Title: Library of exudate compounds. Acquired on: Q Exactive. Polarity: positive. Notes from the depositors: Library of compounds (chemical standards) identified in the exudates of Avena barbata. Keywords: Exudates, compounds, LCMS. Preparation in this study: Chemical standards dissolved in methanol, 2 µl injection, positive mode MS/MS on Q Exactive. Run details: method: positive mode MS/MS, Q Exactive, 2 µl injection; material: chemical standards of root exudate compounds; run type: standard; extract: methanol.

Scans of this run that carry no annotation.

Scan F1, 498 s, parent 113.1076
113.108; 100% / 96.082; 1% / 96.064; 2% / 95.061; 16% / 79.055; 1% / 71.069; 1% / 70.066; 7% / 69.071; 1%

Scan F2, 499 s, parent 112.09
112.088; 4% / 96.064; 3% / 95.061; 100% / 70.066; 56%

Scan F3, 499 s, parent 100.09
100.088; 24% / 83.086; 8% / 72.065; 2% / 71.061; 100% / 59.061; 53% / 55.055; 4%

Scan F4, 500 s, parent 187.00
142.069; 3% / 105.049; 3% / 104.993; 100% / 88.022; 50% / 83.087; 6%

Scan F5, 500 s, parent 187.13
187.127; 63% / 142.069; 3% / 105.996; 3% / 104.993; 100% / 88.022; 43% / 83.087; 6%

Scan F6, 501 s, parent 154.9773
154.978; 8% / 149.972; 100% / 131.962; 63% / 95.061; 33% / 69.962; 6%

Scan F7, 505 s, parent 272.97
272.970; 100% / 244.129; 5% / 203.033; 70% / 157.094; 5% / 154.121; 5%

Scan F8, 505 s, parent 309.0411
286.046; 6% / 264.031; 5% / 263.029; 48% / 262.033; 22% / 261.032; 4% / 245.018; 6% / 244.023; 3% / 59.062; 100%

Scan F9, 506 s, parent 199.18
199.181; 26% / 176.988; 5% / 175.986; 100% / 158.012; 3% / 157.975; 31% / 152.970; 4% / 148.962; 3% / 134.997; 7% / 134.959; 2% / 131.996; 11% / 116.986; 10% / 116.973; 16% / 111.117; 3% / 100.077; 8% / 98.976; 8% / 74.097; 24% / 69.071; 2%

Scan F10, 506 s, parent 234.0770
234.078; 100% / 217.108; 19% / 193.132; 2% / 173.082; 5% / 155.071; 1% / 144.994; 68% / 112.074; 18% / 101.061; 1% / 88.022; 5%

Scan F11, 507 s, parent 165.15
161.047; 2% / 160.046; 17% / 148.127; 6% / 143.037; 14% / 142.035; 100% / 137.030; 8% / 124.025; 10% / 120.020; 3% / 119.020; 32% / 101.009; 7% / 88.107; 6%

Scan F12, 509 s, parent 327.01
327.011; 2% / 279.982; 3% / 251.001; 31% / 174.993; 70% / 98.985; 100%

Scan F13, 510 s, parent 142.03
138.031; 4% / 137.030; 31% / 136.000; 4% / 124.025; 6% / 120.020; 10% / 119.020; 100% / 118.968; 3% / 117.990; 4% / 116.986; 2% / 113.091; 5% / 112.088; 45% / 101.951; 2% / 101.009; 10% / 99.980; 3% / 98.072; 13% / 85.077; 24% / 58.066; 5%

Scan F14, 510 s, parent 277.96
157.050; 16% / 149.024; 30% / 104.993; 100% / 57.071; 5%

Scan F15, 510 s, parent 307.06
285.049; 3% / 284.047; 16% / 262.033; 16% / 261.031; 100% / 244.022; 3% / 243.021; 13% / 225.009; 3% / 220.179; 5% / 219.175; 17% / 107.968; 2%

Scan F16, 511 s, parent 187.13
187.127; 64% / 142.069; 3% / 105.996; 2% / 105.049; 3% / 104.993; 100% / 88.022; 50% / 83.087; 6%

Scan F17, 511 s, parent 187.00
142.069; 4% / 121.017; 2% / 105.049; 3% / 104.993; 100% / 88.022; 48% / 83.087; 7%

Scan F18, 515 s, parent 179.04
179.036; 100% / 162.009; 5% / 138.993; 99% / 120.983; 7% / 88.023; 9%

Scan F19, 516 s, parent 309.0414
286.046; 3% / 264.032; 2% / 263.030; 25% / 262.033; 12% / 261.032; 2% / 245.019; 3% / 59.062; 100%

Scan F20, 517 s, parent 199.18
199.181; 26% / 177.008; 2% / 176.988; 5% / 175.986; 100% / 175.964; 3% / 158.013; 4% / 157.975; 33% / 152.970; 4% / 148.962; 2% / 134.997; 11% / 131.996; 13% / 116.986; 12% / 116.973; 16% / 111.117; 2% / 100.077; 9% / 98.976; 13% / 74.097; 24% / 59.062; 3%

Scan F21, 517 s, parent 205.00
181.980; 38% / 165.052; 4% / 163.969; 63% / 160.046; 19% / 149.024; 38% / 142.036; 100% / 124.025; 8% / 121.967; 3% / 119.979; 13% / 119.020; 3% / 116.053; 2% / 101.010; 2% / 57.071; 4%

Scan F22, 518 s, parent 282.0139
278.012; 12% / 277.009; 100% / 259.999; 9% / 258.998; 83% / 240.988; 6% / 234.999; 2% / 171.025; 8% / 134.997; 2% / 116.987; 6% / 114.962; 18% / 104.993; 16% / 98.976; 13%

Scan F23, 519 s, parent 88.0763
88.077; 100% / 72.082; 21% / 72.045; 7% / 71.070; 1% / 70.066; 24% / 55.055; 1%

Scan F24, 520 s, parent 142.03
137.030; 32% / 136.993; 2% / 136.001; 4% / 134.997; 4% / 124.025; 9% / 120.020; 8% / 119.020; 100% / 118.982; 2% / 118.968; 2% / 117.990; 5% / 116.986; 4% / 113.091; 4% / 112.088; 34% / 101.951; 5% / 101.009; 15% / 98.976; 4% / 98.072; 9% / 85.077; 15%

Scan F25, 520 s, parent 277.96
157.050; 15% / 149.024; 28% / 104.993; 100% / 57.071; 4%

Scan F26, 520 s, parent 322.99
322.991; 12% / 278.011; 9% / 277.009; 100% / 259.999; 7% / 258.999; 88% / 240.988; 9% / 198.990; 15% / 180.979; 15% / 104.993; 3% / 98.977; 5%

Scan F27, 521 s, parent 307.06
285.049; 3% / 284.048; 16% / 266.038; 3% / 262.033; 16% / 261.032; 100% / 243.021; 12% / 225.010; 3% / 220.178; 3% / 219.175; 12%

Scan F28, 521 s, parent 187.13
187.127; 76% / 142.069; 5% / 121.017; 3% / 105.996; 3% / 105.049; 3% / 104.993; 100% / 88.022; 63% / 83.086; 7%

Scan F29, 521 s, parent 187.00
144.033; 3% / 142.069; 3% / 121.017; 3% / 104.993; 100% / 88.023; 57% / 83.087; 8%

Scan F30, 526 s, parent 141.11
137.030; 26% / 136.993; 2% / 136.000; 10% / 134.997; 61% / 124.025; 8% / 119.020; 100% / 118.991; 3% / 118.982; 4% / 118.968; 4% / 117.990; 11% / 116.987; 75% / 112.088; 59% / 101.009; 13% / 100.972; 4% / 99.980; 10% / 98.976; 61% / 98.072; 18% / 85.077; 31% / 71.953; 6% / 71.061; 4% / 58.066; 5% / 56.966; 9%

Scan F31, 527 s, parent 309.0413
286.046; 6% / 285.050; 5% / 264.031; 6% / 263.030; 52% / 262.033; 25% / 261.030; 4% / 245.019; 5% / 244.022; 3% / 59.062; 100%

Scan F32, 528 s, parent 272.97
272.971; 100% / 203.033; 43% / 98.976; 5% / 86.911; 5%

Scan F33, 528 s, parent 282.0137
278.011; 11% / 277.009; 100% / 260.000; 8% / 258.999; 89% / 240.987; 10% / 234.998; 4% / 216.988; 3% / 171.024; 5% / 134.997; 4% / 116.986; 10% / 114.962; 14% / 104.993; 16% / 98.976; 12%

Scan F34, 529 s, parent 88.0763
88.077; 100% / 72.082; 28% / 72.045; 7% / 70.066; 26%

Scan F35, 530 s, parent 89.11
73.085; 2% / 72.082; 100% / 72.045; 18% / 70.066; 15% / 55.055; 3%

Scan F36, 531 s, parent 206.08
183.976; 7% / 181.980; 5% / 165.966; 10% / 165.052; 5% / 163.969; 8% / 161.048; 2% / 160.046; 17% / 149.024; 6% / 143.036; 9% / 142.035; 100% / 124.025; 9% / 119.020; 5% / 116.053; 3%

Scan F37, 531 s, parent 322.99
322.991; 10% / 300.024; 3% / 282.014; 2% / 278.011; 8% / 277.009; 100% / 260.000; 8% / 258.998; 74% / 240.988; 6% / 198.990; 14% / 180.979; 12% / 116.987; 2% / 104.993; 2% / 98.977; 2%

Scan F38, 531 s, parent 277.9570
157.050; 14% / 149.024; 25% / 104.993; 100% / 57.071; 4%

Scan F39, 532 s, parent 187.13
187.127; 100% / 142.069; 4% / 105.049; 4% / 104.993; 97% / 88.022; 70% / 83.087; 9%

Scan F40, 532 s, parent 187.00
142.069; 3% / 121.017; 5% / 105.049; 3% / 104.993; 100% / 88.022; 69% / 83.086; 10%

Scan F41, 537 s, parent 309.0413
286.046; 5% / 264.032; 4% / 263.030; 38% / 262.033; 18% / 261.032; 5% / 245.018; 5% / 244.021; 3% / 60.057; 2% / 59.062; 100%

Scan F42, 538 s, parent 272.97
272.971; 100% / 203.033; 46% / 145.115; 5% / 144.108; 6% / 110.864; 5% / 98.976; 7% / 83.951; 4% / 82.933; 5% / 66.058; 4%

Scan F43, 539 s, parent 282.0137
282.014; 3% / 278.010; 11% / 277.009; 100% / 260.000; 11% / 258.998; 89% / 240.987; 7% / 234.998; 3% / 216.987; 3% / 171.024; 5% / 134.996; 5% / 116.987; 9% / 114.962; 10% / 104.993; 12% / 98.976; 11%

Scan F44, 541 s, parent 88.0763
88.077; 100% / 72.082; 37% / 72.045; 7% / 70.066; 26% / 55.055; 1%

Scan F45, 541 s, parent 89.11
73.085; 3% / 72.082; 100% / 72.045; 16% / 70.066; 13% / 55.055; 3%

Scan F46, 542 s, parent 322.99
322.990; 7% / 300.024; 3% / 278.011; 8% / 277.009; 100% / 260.000; 7% / 258.998; 75% / 240.987; 6% / 198.990; 10% / 180.979; 12% / 98.977; 2%

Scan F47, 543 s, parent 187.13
187.127; 100% / 142.069; 5% / 121.017; 2% / 105.996; 2% / 105.049; 2% / 104.993; 87% / 88.022; 67% / 83.086; 11%

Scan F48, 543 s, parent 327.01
327.014; 4% / 251.001; 25% / 174.993; 71% / 98.985; 100%

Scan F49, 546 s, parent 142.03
137.030; 22% / 136.000; 4% / 134.997; 5% / 125.072; 2% / 124.025; 5% / 120.020; 7% / 119.020; 100% / 118.982; 4% / 118.968; 2% / 117.990; 6% / 116.987; 4% / 113.091; 4% / 112.088; 37% / 101.951; 4% / 101.009; 14% / 99.979; 2% / 98.976; 7% / 98.072; 10% / 85.077; 20% / 71.061; 4% / 58.066; 2%

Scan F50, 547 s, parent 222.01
198.990; 23% / 180.979; 27% / 177.055; 2% / 176.023; 9% / 158.013; 100% / 153.008; 6% / 149.024; 4% / 140.002; 47% / 134.997; 52% / 116.987; 68% / 98.976; 62%

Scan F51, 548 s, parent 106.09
106.087; 100% / 89.080; 2% / 88.077; 95% / 70.066; 68% / 58.066; 10%
